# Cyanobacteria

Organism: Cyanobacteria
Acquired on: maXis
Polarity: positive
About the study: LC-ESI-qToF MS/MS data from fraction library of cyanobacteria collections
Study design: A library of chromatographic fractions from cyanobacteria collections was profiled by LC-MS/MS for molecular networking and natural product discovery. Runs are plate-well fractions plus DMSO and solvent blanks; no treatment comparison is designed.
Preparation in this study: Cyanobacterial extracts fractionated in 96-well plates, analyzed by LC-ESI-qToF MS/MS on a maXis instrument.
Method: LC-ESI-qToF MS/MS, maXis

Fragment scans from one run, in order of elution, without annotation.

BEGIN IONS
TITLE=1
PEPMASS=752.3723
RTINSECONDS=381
287.108 17
315.101 77
315.136 10
316.105 10
333.114 81
334.108 20
411.123 10
496.214 29
514.217 31
515.222 18
540.221 21
541.233 20
568.230 31
653.310 13
683.428 11
694.360 11
710.339 10
752.370 100
END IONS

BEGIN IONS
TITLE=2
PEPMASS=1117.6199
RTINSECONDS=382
694.367 100
695.370 41
696.374 13
END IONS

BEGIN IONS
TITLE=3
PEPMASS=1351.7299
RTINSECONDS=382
228.101 13
229.101 15
446.297 26
557.304 14
574.319 19
575.322 12
672.387 30
673.385 41
674.389 54
675.389 25
680.352 100
681.355 74
683.367 22
683.878 25
684.372 22
684.877 13
694.365 68
695.366 33
END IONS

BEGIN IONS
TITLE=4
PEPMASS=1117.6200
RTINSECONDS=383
694.367 100
695.371 40
696.374 11
697.379 2
END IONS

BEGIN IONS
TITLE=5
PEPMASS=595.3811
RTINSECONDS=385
127.043 2
134.095 2
155.074 2
173.098 2
200.100 2
243.121 2
331.158 2
355.671 21
356.170 3
356.674 6
366.169 2
387.100 1
403.854 2
496.209 1
509.262 2
514.228 2
515.217 2
595.382 100
END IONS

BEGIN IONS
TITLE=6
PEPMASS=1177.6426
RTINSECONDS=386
694.367 100
695.369 37
696.373 15
697.378 2
END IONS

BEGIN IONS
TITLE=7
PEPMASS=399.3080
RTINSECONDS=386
91.054 7
133.089 8
165.089 8
210.121 10
250.213 8
269.218 7
271.156 25
300.167 9
318.180 7
347.689 8
355.672 16
356.173 15
365.151 7
376.688 9
378.676 8
380.134 8
397.294 8
399.308 100
END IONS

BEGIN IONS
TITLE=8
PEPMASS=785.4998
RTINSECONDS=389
118.087 8
123.123 11
151.134 10
194.997 9
315.101 15
333.118 13
355.677 14
357.169 8
535.556 10
566.448 9
655.340 9
672.389 16
685.413 17
719.674 10
770.341 20
771.364 16
782.442 8
785.501 100
END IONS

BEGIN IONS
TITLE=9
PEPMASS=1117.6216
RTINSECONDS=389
132.104 2
164.110 2
308.166 2
333.109 3
348.281 2
356.173 2
443.334 4
496.208 4
512.179 2
691.370 3
692.863 2
694.367 100
695.249 3
695.368 42
696.372 11
697.378 3
744.809 2
787.913 3
END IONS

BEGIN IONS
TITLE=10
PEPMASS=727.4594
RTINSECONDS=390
192.145 7
197.119 9
286.157 7
316.116 8
328.671 8
345.167 9
355.669 35
356.171 8
356.674 7
440.211 14
458.229 11
514.223 9
611.261 9
631.328 7
670.369 14
671.378 7
725.935 12
727.461 100
END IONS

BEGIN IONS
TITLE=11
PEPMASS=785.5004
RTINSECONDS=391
196.113 7
246.115 7
248.039 7
315.085 7
323.206 6
333.102 9
439.188 6
455.224 6
460.219 6
491.501 7
510.955 7
518.251 7
524.372 6
672.374 7
695.449 6
731.394 8
770.364 15
785.501 100
END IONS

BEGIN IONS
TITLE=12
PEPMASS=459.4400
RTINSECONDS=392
97.100 52
114.086 50
141.075 50
171.064 47
171.838 49
190.082 51
207.054 67
315.185 76
317.201 49
327.222 50
330.226 71
333.171 53
345.153 47
355.669 100
356.685 51
382.976 53
426.168 79
457.328 50
END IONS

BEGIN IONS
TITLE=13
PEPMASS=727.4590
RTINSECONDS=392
117.093 8
384.668 8
429.251 10
440.197 22
441.199 9
450.704 8
458.226 10
498.252 9
498.302 9
514.307 8
611.273 9
613.303 13
665.792 8
670.347 14
670.386 9
724.376 9
725.935 16
727.458 100
END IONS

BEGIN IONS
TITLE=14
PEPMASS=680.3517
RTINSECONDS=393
183.099 2
228.101 2
268.096 3
269.095 1
371.150 2
434.251 2
468.202 18
469.201 4
480.248 3
481.236 2
548.288 2
563.269 4
580.297 2
581.283 6
582.290 2
608.324 2
661.457 2
680.352 100
END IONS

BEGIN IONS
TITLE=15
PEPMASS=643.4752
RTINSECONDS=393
162.990 2
198.134 2
211.216 2
228.101 3
249.197 4
286.235 3
312.215 2
313.282 3
330.225 3
335.027 2
481.423 2
481.492 2
484.418 2
569.285 2
639.413 4
640.414 20
641.415 6
643.474 100
END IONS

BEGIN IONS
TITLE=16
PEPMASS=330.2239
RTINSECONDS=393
72.044 9
102.089 7
111.115 7
151.093 8
152.161 9
229.082 9
236.191 8
241.281 9
245.179 7
252.270 7
255.928 7
269.136 8
271.158 10
309.317 8
319.260 7
328.206 7
328.685 7
330.224 100
END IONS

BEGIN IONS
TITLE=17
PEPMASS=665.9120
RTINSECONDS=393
142.091 7
186.102 6
227.152 6
228.100 12
355.670 100
356.172 36
356.675 13
357.668 9
386.083 6
445.288 7
530.284 6
576.641 6
586.256 6
611.251 8
646.450 6
663.460 15
663.887 8
665.915 67
END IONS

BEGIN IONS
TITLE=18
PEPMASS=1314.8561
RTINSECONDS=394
665.912 2
691.361 3
694.368 100
695.371 35
696.373 12
697.372 4
END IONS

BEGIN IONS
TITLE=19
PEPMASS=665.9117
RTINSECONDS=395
164.136 7
228.105 14
246.123 12
292.134 7
294.131 7
355.669 100
356.172 36
356.671 13
357.671 8
445.296 9
498.182 9
503.393 9
504.429 7
518.477 7
553.281 7
611.261 15
663.464 44
665.913 40
END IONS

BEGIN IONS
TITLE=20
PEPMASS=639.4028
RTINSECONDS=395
246.089 12
285.245 8
286.120 8
316.170 11
328.167 13
330.228 8
364.145 24
365.147 8
479.376 16
587.340 13
588.334 16
589.344 16
619.365 85
620.371 28
621.362 28
622.368 12
637.383 18
639.408 100
END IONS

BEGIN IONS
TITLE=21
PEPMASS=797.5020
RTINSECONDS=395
177.043 7
224.031 7
272.126 7
285.235 7
351.216 11
413.664 8
469.285 18
470.278 14
481.387 7
513.202 8
565.852 8
569.294 11
582.813 7
657.284 8
667.349 7
686.393 8
795.509 7
797.503 100
END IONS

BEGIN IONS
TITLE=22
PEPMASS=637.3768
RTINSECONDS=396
260.082 6
316.170 8
328.166 19
364.142 20
365.151 10
366.148 7
455.330 7
479.377 7
583.390 7
588.344 8
589.345 11
619.366 100
620.372 35
621.364 41
622.361 23
623.360 5
634.453 5
637.378 35
END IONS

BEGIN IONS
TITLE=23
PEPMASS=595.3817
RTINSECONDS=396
119.082 6
170.082 6
186.102 6
188.073 9
239.082 6
240.265 7
245.969 6
312.983 6
320.164 7
323.671 6
355.663 17
356.172 13
357.177 7
397.392 6
580.311 6
582.674 7
583.279 7
595.381 100
END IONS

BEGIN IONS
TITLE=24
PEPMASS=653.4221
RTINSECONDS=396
154.092 6
159.101 6
171.101 6
183.106 13
185.128 5
200.091 5
206.085 6
228.103 7
287.141 5
348.682 6
349.166 8
463.984 5
559.305 5
600.776 5
634.467 5
640.361 5
650.454 8
653.424 100
END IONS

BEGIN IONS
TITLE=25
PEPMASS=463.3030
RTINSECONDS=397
127.032 5
130.999 5
148.111 5
150.919 5
199.094 6
241.166 6
272.254 5
337.160 6
355.674 5
382.353 5
385.910 7
392.286 8
410.363 6
447.309 5
460.252 9
460.285 8
461.261 8
463.303 100
END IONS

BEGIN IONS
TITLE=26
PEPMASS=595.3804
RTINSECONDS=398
171.064 7
185.164 7
244.093 7
246.796 7
268.259 7
275.191 6
277.192 7
285.246 9
355.278 7
355.671 18
397.043 8
432.350 7
434.243 7
501.359 7
579.871 8
589.743 7
593.073 7
595.382 100
END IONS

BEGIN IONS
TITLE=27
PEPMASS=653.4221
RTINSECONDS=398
157.099 4
170.079 4
177.117 5
183.103 6
213.106 5
228.103 8
355.667 5
393.115 5
431.269 9
440.140 4
459.199 6
513.267 6
520.732 5
535.528 5
551.714 6
563.926 4
650.240 4
653.423 100
END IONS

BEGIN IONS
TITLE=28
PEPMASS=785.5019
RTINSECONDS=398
109.068 9
183.111 12
195.109 10
222.140 9
226.951 9
315.095 10
345.116 12
424.161 13
446.291 12
471.240 10
546.323 9
560.764 11
637.338 10
714.414 11
783.423 10
783.516 9
783.582 9
785.498 100
END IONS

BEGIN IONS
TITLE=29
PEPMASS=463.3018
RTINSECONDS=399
111.047 6
127.041 7
131.077 6
133.092 6
145.012 6
155.070 6
175.129 6
230.119 6
242.169 7
261.170 6
319.224 6
398.388 6
423.710 7
432.809 6
446.341 7
460.251 8
461.273 7
463.302 100
END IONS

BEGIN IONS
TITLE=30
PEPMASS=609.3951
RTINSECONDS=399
146.059 7
259.119 8
287.141 6
308.257 6
313.292 6
355.672 8
356.162 6
402.151 6
447.401 6
451.274 6
475.145 7
486.505 6
514.239 7
580.772 6
593.325 6
606.359 6
606.425 8
609.399 100
END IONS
